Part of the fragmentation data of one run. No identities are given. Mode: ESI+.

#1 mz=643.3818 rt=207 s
70.0295:200 120.0527:173 127.0596:328 155.0578:741 183.1286:999 211.1263:727 217.1160:177 245.1008:453 284.1271:234 342.2294:880

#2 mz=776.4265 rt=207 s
229.1390:117 230.0978:154 244.1133:137 245.0980:999 246.1017:127 263.1246:138 583.3245:304 584.3253:122 725.4197:203 726.4208:118

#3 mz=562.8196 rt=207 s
70.0297:474 171.1269:819 199.0887:592 199.1248:726 227.0867:727 229.1380:414 245.1077:636 342.1721:570 344.1725:999 455.2614:734

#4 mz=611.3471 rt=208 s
169.1118:94 197.1093:179 245.0981:999 246.1014:140 296.1851:217 342.1723:127 395.2589:114 455.2615:124 583.3236:193 584.3259:70

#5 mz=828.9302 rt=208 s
226.1018:167 244.1140:259 341.1727:999 342.1757:192 434.1985:204 526.2670:120 644.3410:109 645.3437:99 673.3391:235 674.3410:105

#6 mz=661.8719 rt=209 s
70.0295:146 229.1381:280 245.0979:999 246.1019:126 263.1245:150 298.1631:106 360.1822:106 397.2390:185 496.3087:149 583.3216:185

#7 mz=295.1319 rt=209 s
91.0221:44 103.0237:82 113.0055:101 120.0531:999 121.0562:81 130.0382:152 131.0459:63 148.0513:28 205.0833:30 222.1103:198

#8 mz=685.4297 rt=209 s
183.1288:804 211.1262:999 217.1161:400 231.1543:315 245.1132:688 324.2180:428 342.1721:274 441.3022:659 455.2607:272 685.4298:336

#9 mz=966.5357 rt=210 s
263.1251:123 360.1833:999 361.1865:218 381.2062:42 409.2022:135 459.2563:38 480.2782:44 508.2738:207 509.2776:57 607.3445:96

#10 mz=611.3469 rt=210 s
171.1279:285 197.1094:224 199.1253:488 227.0857:306 245.0984:999 296.1846:210 342.1721:247 344.1729:451 455.2603:221 583.3232:441

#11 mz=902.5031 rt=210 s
229.1384:363 360.1841:371 383.2216:579 431.2239:254 573.3376:279 601.3351:398 686.4243:347 714.4210:539 715.4207:246 902.5018:999

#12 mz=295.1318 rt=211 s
91.0231:67 103.0224:88 105.0402:77 113.0067:94 120.0529:999 121.0573:56 130.0381:112 131.0494:75 158.0363:38 222.1111:235

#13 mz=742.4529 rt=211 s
155.0581:478 183.1289:789 211.1263:999 231.1541:346 324.2185:448 399.1963:298 441.3025:946 512.2842:321 625.3714:353 742.4527:460

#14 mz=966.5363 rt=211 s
263.1253:137 360.1837:999 361.1868:222 381.2067:50 409.2026:150 459.2561:37 480.2787:50 508.2746:212 509.2776:58 607.3456:88

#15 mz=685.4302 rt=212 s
183.1289:761 211.1264:999 217.1161:371 231.1541:377 245.1134:619 324.2183:411 342.1722:248 441.3025:581 455.2605:252 685.4297:276

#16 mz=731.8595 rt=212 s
70.0294:66 166.0640:98 209.0746:52 217.1161:145 226.1385:187 263.1252:999 264.1283:185 340.1238:92 714.3845:158 715.3875:71

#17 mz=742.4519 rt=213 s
155.0583:489 183.1289:816 211.1264:999 231.1542:334 324.2182:410 399.1968:292 441.3023:808 512.2844:275 625.3709:283 742.4520:328

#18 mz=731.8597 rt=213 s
70.0297:86 166.0640:92 217.1162:160 226.1385:216 263.1252:999 264.1287:182 340.1240:85 459.2026:49 714.3837:151 715.3862:72

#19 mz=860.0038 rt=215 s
169.1121:999 197.1094:845 231.1541:764 409.2015:581 437.1998:700 441.3019:675 583.3252:550 615.8717:531 730.9550:755 860.0024:804

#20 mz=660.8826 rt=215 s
169.1116:218 197.1092:291 199.0882:223 227.0856:481 229.1383:248 245.0993:280 296.1855:346 344.1723:999 455.2614:215 583.3244:410

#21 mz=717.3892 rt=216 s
169.1117:209 245.0983:999 310.1290:179 381.2064:275 409.2024:579 455.2615:173 508.2741:506 509.2773:161 583.3237:548 584.3262:215

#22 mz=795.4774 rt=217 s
86.0641:486 183.1290:508 211.1266:562 231.1537:833 280.1528:503 326.1606:378 393.2427:459 439.2500:437 441.3026:566 795.4772:999

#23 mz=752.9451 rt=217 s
183.1285:30 189.0668:36 211.1270:33 263.1249:332 264.1281:57 360.1833:999 361.1865:241 362.1895:39 638.3510:40 751.4367:56

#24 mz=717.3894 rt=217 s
169.1120:215 245.0981:999 310.1285:163 381.2061:236 409.2021:516 455.2609:169 508.2743:440 509.2763:151 583.3237:422 584.3206:213

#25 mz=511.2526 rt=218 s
70.0291:38 130.0385:128 227.1012:999 228.1045:176 229.1379:87 255.0984:905 256.1014:163 257.1046:15 283.0947:191 284.0984:40

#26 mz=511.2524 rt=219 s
70.0296:43 130.0391:129 227.1014:999 228.1043:162 229.1380:75 255.0981:779 256.1017:148 283.0948:182 284.0974:37 335.1410:39

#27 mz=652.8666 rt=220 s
116.0424:433 169.1114:559 310.1284:380 342.1720:469 381.2062:498 409.2019:999 455.2611:486 508.2740:714 509.2760:266 583.3230:695

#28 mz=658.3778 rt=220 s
70.0295:134 120.0534:134 183.1285:93 211.1270:87 245.0985:999 246.1013:132 342.1721:199 455.2604:198 583.3221:332 584.3246:135

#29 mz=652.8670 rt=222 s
147.0526:108 169.1119:102 227.0866:93 229.1373:103 244.1140:999 245.1135:177 309.1700:212 409.2032:96 455.2615:85 583.3209:117

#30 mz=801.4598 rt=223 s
169.1119:588 183.1281:311 211.1266:263 338.1270:332 342.2310:415 409.2016:405 437.1979:689 449.2337:999 450.2382:320 550.2859:258

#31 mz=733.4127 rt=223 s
189.0674:902 197.1098:528 199.0889:344 227.0863:999 263.1279:478 296.1846:659 340.1776:468 395.2588:448 489.2348:687 583.3224:480

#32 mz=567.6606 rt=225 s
70.0297:216 86.0638:263 169.1118:999 183.1283:164 197.1096:296 231.1542:327 338.1255:424 409.2027:317 437.1985:379 510.8011:170

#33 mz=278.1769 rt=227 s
91.0222:444 105.0403:520 117.0418:629 155.0621:430 179.0642:371 191.0659:999 204.0743:325 205.0821:551 218.0915:725 233.1160:795

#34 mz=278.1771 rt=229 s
91.0223:461 105.0401:535 117.0417:645 155.0622:385 179.0641:358 191.0658:999 205.0824:511 218.0914:680 233.1164:739 278.1776:335

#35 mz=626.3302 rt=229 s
183.1288:516 206.0379:126 211.1263:447 273.1214:999 274.1247:186 301.1179:565 302.1206:110 326.1978:141 398.1758:160 623.0313:470

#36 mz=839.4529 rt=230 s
227.0861:233 381.2058:318 409.2020:845 410.2050:204 480.2782:257 489.2346:307 508.2738:999 509.2763:299 583.3232:538 607.3447:442

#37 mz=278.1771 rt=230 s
91.0224:513 105.0404:556 117.0414:645 155.0622:376 191.0661:864 205.0578:354 205.0823:539 218.0914:668 233.1163:698 251.0664:999

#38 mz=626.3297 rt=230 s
183.1284:421 206.0383:95 211.1258:309 229.1381:178 273.1214:695 274.1249:107 301.1180:422 541.0074:128 623.0320:999 624.0339:241

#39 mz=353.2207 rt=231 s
129.0767:46 130.0420:48 141.0410:47 179.0981:77 229.0438:80 238.0813:50 247.1063:92 351.1674:112 351.2065:178 353.2205:999

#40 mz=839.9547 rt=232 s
169.1119:231 227.0860:278 381.2068:354 409.2023:894 480.2770:241 489.2352:273 508.2742:999 509.2786:240 583.3238:500 607.3444:386

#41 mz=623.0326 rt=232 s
331.9445:129 393.9644:227 413.9721:137 415.9682:133 455.9827:172 475.9900:205 477.9853:385 540.0044:990 558.0151:315 623.0324:999

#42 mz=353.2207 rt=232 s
120.0527:81 179.0970:999 180.1001:201 207.0952:109 235.0908:349 236.0959:79 247.0984:110 351.1682:98 351.2038:342 353.2191:551

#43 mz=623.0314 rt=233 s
331.9443:142 393.9637:245 413.9713:164 415.9659:140 455.9830:205 475.9897:217 477.9853:377 540.0037:999 558.0156:337 623.0312:936

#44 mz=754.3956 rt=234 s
70.0298:69 189.0657:76 229.1384:111 244.1122:73 360.1833:58 512.2599:81 594.2725:81 736.3877:62 752.4044:98 754.3943:999

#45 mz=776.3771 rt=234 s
86.0631:35 120.0531:35 169.1118:45 189.0663:93 211.1257:32 229.1382:64 244.1139:208 431.2255:31 774.3830:72 776.3761:999

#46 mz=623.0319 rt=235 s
331.9440:120 393.9636:261 413.9706:168 415.9662:140 455.9826:216 475.9899:231 477.9854:404 540.0036:999 558.0141:342 623.0316:998

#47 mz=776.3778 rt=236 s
70.0301:83 120.0530:90 127.0592:86 189.0651:102 211.1240:90 229.1375:145 244.1156:158 400.1936:98 774.3854:83 776.3763:999

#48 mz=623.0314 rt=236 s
331.9435:144 393.9635:252 413.9696:159 415.9669:130 455.9829:200 475.9897:233 477.9856:369 540.0043:999 558.0151:312 623.0315:926

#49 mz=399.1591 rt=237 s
167.0379:127 185.0502:289 186.0522:39 195.0358:45 213.0475:180 214.0507:24 248.1027:144 266.1147:999 267.1181:206 268.1207:21

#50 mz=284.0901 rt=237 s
120.0539:103 130.9758:28 140.0245:64 167.0380:898 168.0415:105 185.0507:999 186.0544:91 195.0359:58 213.0479:195 238.0814:201

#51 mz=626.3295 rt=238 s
183.1285:796 206.0373:248 211.1259:591 273.1212:999 274.1242:188 301.1175:695 326.1967:171 398.1750:215 623.0316:918 624.0337:208

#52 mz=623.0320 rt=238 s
183.1287:522 211.1261:352 273.1212:679 301.1176:444 393.9636:225 475.9893:219 477.9850:380 540.0037:985 558.0148:331 623.0320:999

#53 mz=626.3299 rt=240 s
183.1283:799 188.0252:170 206.0374:277 211.1261:526 273.1212:999 274.1243:178 301.1180:615 398.1749:170 623.0311:807 624.0333:167

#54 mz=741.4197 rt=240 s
227.1016:112 255.0977:520 256.1012:84 283.0950:979 284.0981:164 380.1531:999 381.1560:253 465.2459:105 493.2395:243 494.2426:99

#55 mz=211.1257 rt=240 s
70.0295:401 98.0291:406 138.1021:398 154.0505:579 167.0393:172 169.0534:999 170.0587:138 183.1276:160 193.0560:745 211.1259:342

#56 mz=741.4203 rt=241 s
227.1008:108 255.0983:517 256.1015:82 283.0948:999 284.0981:170 380.1526:888 381.1556:200 465.2449:91 493.2403:169 494.2437:66

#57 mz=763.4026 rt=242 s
86.0630:83 129.0753:79 171.0551:84 189.0681:96 244.1145:409 463.2851:176 664.3312:180 745.3922:92 761.4401:184 763.4014:999

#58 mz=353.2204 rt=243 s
70.0301:46 130.9761:71 139.0256:68 175.0651:120 193.0774:685 194.0789:55 291.0709:47 335.2100:122 351.2051:381 353.2204:999

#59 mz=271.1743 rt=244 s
84.0479:39 112.9628:37 130.9755:310 135.0899:42 148.9880:258 167.0008:114 176.9842:140 185.0562:38 194.9970:41 271.1747:999

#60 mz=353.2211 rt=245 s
130.9755:67 193.0768:201 203.0880:143 208.0923:130 235.1557:88 254.1031:91 259.1548:151 335.2105:130 351.2077:179 353.2215:999

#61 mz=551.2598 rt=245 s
147.0522:58 185.0500:56 213.0485:72 244.1144:118 264.0991:53 280.1316:999 281.1347:220 308.1283:355 309.1320:85 549.3745:51

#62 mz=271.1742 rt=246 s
130.9750:405 148.9884:400 167.0008:180 168.0585:107 176.9828:91 195.0741:159 196.0554:137 223.0700:186 241.0829:86 271.1741:999

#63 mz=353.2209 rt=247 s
130.9762:62 148.9886:42 203.0881:83 208.0914:123 235.1541:49 254.1040:110 259.1540:121 335.2079:105 351.2062:153 353.2202:999

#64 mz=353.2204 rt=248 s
116.0424:39 130.9744:59 148.9868:98 203.0876:51 208.0989:62 270.1711:54 292.0986:48 335.2060:188 351.2031:216 353.2207:999

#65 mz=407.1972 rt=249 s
136.0489:36 211.1236:46 226.1391:31 301.1061:30 335.1371:33 351.1308:140 352.1335:69 405.2176:112 405.2528:112 407.1967:999

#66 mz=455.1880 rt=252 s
130.9755:46 167.0379:87 185.0508:245 195.0351:53 212.0637:48 213.0483:199 280.1309:999 281.1357:186 296.0927:80 308.1296:85

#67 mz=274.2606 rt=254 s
70.0313:39 88.0433:95 95.0542:24 102.0610:55 106.0569:109 110.0421:24 148.9874:30 230.2326:36 256.2480:254 274.2607:999

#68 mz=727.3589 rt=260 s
116.0425:93 183.1282:404 211.1258:498 229.1385:97 307.0694:134 326.1968:254 374.1520:999 375.1570:249 402.1503:429 403.1520:140

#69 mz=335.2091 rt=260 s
67.0199:31 91.0238:38 130.9767:36 148.9875:64 174.1080:111 220.1150:110 317.2014:37 333.1551:101 333.1955:84 335.2092:999

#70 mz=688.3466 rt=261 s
183.1283:581 211.1259:517 212.1289:102 268.0581:338 326.1969:190 335.1407:999 336.1452:196 363.1366:589 364.1388:139 460.1923:134

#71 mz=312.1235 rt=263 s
167.0384:565 168.0411:79 185.0505:999 186.0541:99 195.0353:95 213.0481:239 248.1031:149 266.1146:503 267.1187:61 295.0467:35

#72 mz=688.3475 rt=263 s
116.0421:125 183.1286:625 211.1263:554 268.0578:293 326.1971:197 335.1409:999 336.1452:222 363.1367:602 364.1393:132 460.1935:145

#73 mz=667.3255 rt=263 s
185.0517:28 213.0490:48 214.0516:26 229.1374:29 263.1243:33 264.0993:999 265.1021:200 292.0952:884 293.0987:200 360.1848:24

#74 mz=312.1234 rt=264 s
140.0246:34 167.0381:568 168.0400:85 185.0505:999 186.0532:101 195.0354:77 213.0471:234 248.1033:174 266.1140:473 267.1170:54

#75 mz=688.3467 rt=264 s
183.1286:623 184.1325:138 211.1260:613 263.1244:135 268.0569:322 326.1985:251 335.1402:999 336.1414:193 363.1381:552 460.1920:185

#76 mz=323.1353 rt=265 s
105.0391:70 123.0542:106 148.9879:133 151.0488:80 165.0677:231 167.0012:59 187.0060:57 251.1103:419 321.1930:59 323.1356:999

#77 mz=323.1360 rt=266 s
81.0357:79 95.0538:67 117.0462:59 123.0542:65 130.9739:220 148.9915:110 165.0675:134 251.1106:252 321.1230:55 323.1368:999

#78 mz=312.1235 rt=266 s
130.9747:74 167.0375:564 168.0405:92 185.0498:999 186.0539:57 195.0370:73 213.0493:241 248.1009:141 266.1154:370 268.0819:148

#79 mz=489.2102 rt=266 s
70.0308:72 167.0395:106 185.0505:227 213.0473:214 280.1344:335 281.1315:87 330.1133:999 331.1164:250 358.1108:90 487.2934:103

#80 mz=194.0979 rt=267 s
98.0299:103 124.0856:68 134.0343:708 135.0179:127 150.0315:286 151.0387:999 154.0512:182 166.0646:150 169.1124:134 179.0730:164

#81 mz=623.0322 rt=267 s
331.9445:115 393.9637:250 413.9713:149 415.9666:137 455.9830:221 475.9898:229 477.9848:396 540.0042:999 558.0148:309 623.0319:835

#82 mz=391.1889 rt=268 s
148.9895:74 154.9935:72 211.0598:193 318.1180:96 335.1230:131 359.1588:334 374.1842:642 375.1884:176 389.2159:106 391.1895:999

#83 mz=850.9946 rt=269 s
70.0296:271 169.1115:214 231.1535:365 299.2461:999 338.1250:184 409.2028:240 437.1982:332 441.3024:188 550.2842:211 644.0092:389

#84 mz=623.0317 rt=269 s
331.9441:127 393.9640:237 413.9709:149 415.9665:133 455.9825:199 475.9899:201 477.9859:383 540.0036:999 558.0152:341 623.0320:924

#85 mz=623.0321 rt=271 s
331.9439:115 393.9636:227 413.9701:157 415.9657:144 455.9830:208 475.9883:210 477.9848:356 540.0040:999 558.0156:340 623.0318:855

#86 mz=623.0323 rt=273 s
331.9441:103 393.9637:205 413.9706:142 415.9661:125 455.9832:177 475.9895:189 477.9854:331 540.0043:999 558.0152:293 623.0318:832

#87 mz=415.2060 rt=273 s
91.0224:25 103.0236:11 104.0307:14 107.0560:111 117.0418:10 119.0575:999 120.0613:120 129.0270:15 133.0390:23 135.0546:136

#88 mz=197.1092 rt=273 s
70.0299:370 72.0452:275 98.0292:701 100.0458:226 124.0839:432 141.1140:197 153.0421:142 154.0492:999 169.1118:325 197.1094:529

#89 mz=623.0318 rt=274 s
331.9433:113 393.9633:223 413.9709:127 415.9666:140 455.9821:188 475.9892:200 477.9853:383 540.0038:999 558.0137:288 623.0315:900

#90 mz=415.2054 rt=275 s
91.0218:57 103.0259:23 107.0554:115 117.0422:26 119.0577:999 120.0616:169 130.9745:22 133.0403:35 135.0536:145 375.1875:22

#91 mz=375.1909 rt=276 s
179.0317:105 211.0604:201 302.1227:73 319.1256:116 343.1637:696 344.1670:192 358.1877:999 359.1910:284 360.1879:65 375.1908:990

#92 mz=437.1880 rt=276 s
110.0420:16 303.1079:27 375.1917:35 397.1737:999 398.1758:247 399.1783:40 415.1846:203 416.1846:45 435.2682:15 437.1874:531

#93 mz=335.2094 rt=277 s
121.0719:50 130.9766:136 148.9850:63 303.1130:52 333.1954:69 335.2092:999

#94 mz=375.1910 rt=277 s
179.0311:75 211.0602:169 302.1220:68 319.1254:121 343.1635:605 344.1661:166 358.1875:933 359.1902:267 360.1884:53 375.1907:999

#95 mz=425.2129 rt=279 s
130.9754:72 148.9883:63 167.0377:85 185.0507:282 195.0363:57 213.0483:176 248.1042:106 266.1144:999 267.1177:206 280.1313:133

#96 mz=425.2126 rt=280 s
130.9744:76 167.0374:104 185.0507:268 195.0342:48 213.0481:186 248.1023:102 266.1147:999 267.1180:215 280.1316:182 294.1103:48

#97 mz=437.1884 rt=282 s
70.0297:57 81.0357:54 203.1615:41 266.2366:45 303.1074:141 312.2404:74 313.2481:37 397.1705:69 435.2654:56 437.1880:999

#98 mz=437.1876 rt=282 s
70.0294:101 123.0893:60 130.9727:56 203.1592:81 229.1355:79 266.2352:127 303.1066:106 312.2427:317 435.2607:78 437.1870:999

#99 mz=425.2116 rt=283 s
98.9465:150 112.9621:212 130.9749:999 148.9882:902 167.0005:467 185.0500:215 213.0486:282 266.1118:393 280.1322:671 393.9621:320

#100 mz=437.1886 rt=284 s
110.0436:71 130.9761:52 229.1390:55 266.2341:134 303.1055:86 304.1107:64 312.2409:130 397.1824:78 435.2631:62 437.1884:999

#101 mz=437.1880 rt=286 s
110.0416:75 119.0575:65 120.0514:111 129.0754:99 148.9904:64 229.1377:79 303.1100:67 312.2437:67 435.2579:94 437.1873:999

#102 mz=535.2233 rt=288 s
387.1435:75 405.1548:176 423.1661:192 443.1714:228 461.1833:999 462.1895:236 463.1825:99 479.1945:273 532.3658:80 533.3806:197

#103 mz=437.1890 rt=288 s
185.0490:87 195.0343:62 212.0652:87 213.0484:132 262.1182:78 280.1305:999 281.1355:177 303.1080:56 435.2668:91 437.1869:538

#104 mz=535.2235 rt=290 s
280.1317:320 405.1515:114 443.1774:235 444.1732:119 461.1830:999 462.1862:304 463.1866:132 479.1926:188 480.1990:123 533.3781:282

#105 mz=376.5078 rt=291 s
95.0547:22 130.9757:102 148.9871:95 154.9841:22 223.0293:82 255.2176:999 256.2211:131 320.2452:124 358.1850:22 374.3159:81

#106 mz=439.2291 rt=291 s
167.0390:135 185.0510:291 195.0343:75 212.0654:58 213.0480:238 262.1176:84 280.1316:999 281.1338:265 308.1284:119 437.1885:656

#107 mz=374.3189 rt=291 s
95.0543:30 98.9486:24 112.9631:23 130.9755:138 148.9880:104 167.0004:61 255.2173:999 256.2202:134 257.2228:23 374.3194:52

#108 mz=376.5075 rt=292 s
130.9752:98 148.9870:136 166.9578:20 166.9978:27 223.0327:68 255.2168:999 256.2200:154 320.2437:84 333.1584:25 374.3179:116

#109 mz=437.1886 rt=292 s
130.9736:64 148.9923:60 183.1289:60 185.0518:156 223.0264:77 280.1327:748 281.1354:99 308.1259:90 435.2645:122 437.1873:999

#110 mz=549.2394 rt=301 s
414.2294:167 419.1748:183 437.1832:165 457.1895:317 458.2143:139 475.1996:999 476.2090:195 493.2108:234 494.2162:127 547.3592:395

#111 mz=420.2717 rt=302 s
106.9861:95 119.9822:135 130.9753:352 133.0064:90 148.9874:250 179.0161:999 196.0446:176 312.2411:257 313.2457:112 344.2164:110

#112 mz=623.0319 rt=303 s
331.9441:112 393.9640:219 413.9707:165 415.9659:133 455.9826:196 475.9902:233 477.9854:389 540.0043:999 558.0152:335 623.0317:874

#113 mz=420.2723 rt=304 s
106.9859:144 119.9838:222 121.9994:113 130.9751:341 148.9875:258 179.0164:999 180.0188:116 196.0445:229 299.2455:160 312.2424:273

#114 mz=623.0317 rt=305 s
331.9436:113 393.9638:241 413.9709:143 415.9660:143 455.9836:196 475.9900:214 477.9854:370 540.0042:999 558.0150:320 623.0317:852

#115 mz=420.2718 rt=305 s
119.9847:259 130.9753:505 148.9883:548 167.0027:202 179.0162:999 196.0457:157 211.1247:139 312.2419:474 313.2428:140 344.2162:155

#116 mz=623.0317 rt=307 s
331.9429:129 393.9636:263 413.9719:177 415.9669:147 455.9825:225 475.9902:233 477.9849:388 540.0036:999 558.0144:326 623.0313:909

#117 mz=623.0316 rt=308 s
331.9437:133 393.9627:265 413.9705:158 415.9668:139 455.9831:199 475.9896:222 477.9850:370 540.0039:999 558.0150:332 623.0311:803

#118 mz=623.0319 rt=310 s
331.9442:129 393.9631:275 413.9698:143 415.9655:153 455.9827:209 475.9888:226 477.9855:398 540.0041:999 558.0146:336 623.0319:871

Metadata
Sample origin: Micrococcus sp.
Acquired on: impact HD
Preparation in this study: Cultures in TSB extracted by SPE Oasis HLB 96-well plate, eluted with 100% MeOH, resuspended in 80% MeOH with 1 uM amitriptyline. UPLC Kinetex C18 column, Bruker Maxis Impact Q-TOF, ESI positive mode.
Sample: material: culture extract of skin isolate; medium: TSB; setting: human skin isolate; extract: SPE HLB, 100% MeOH elution
Study: Human Skin Microbiome Isolates
Tags: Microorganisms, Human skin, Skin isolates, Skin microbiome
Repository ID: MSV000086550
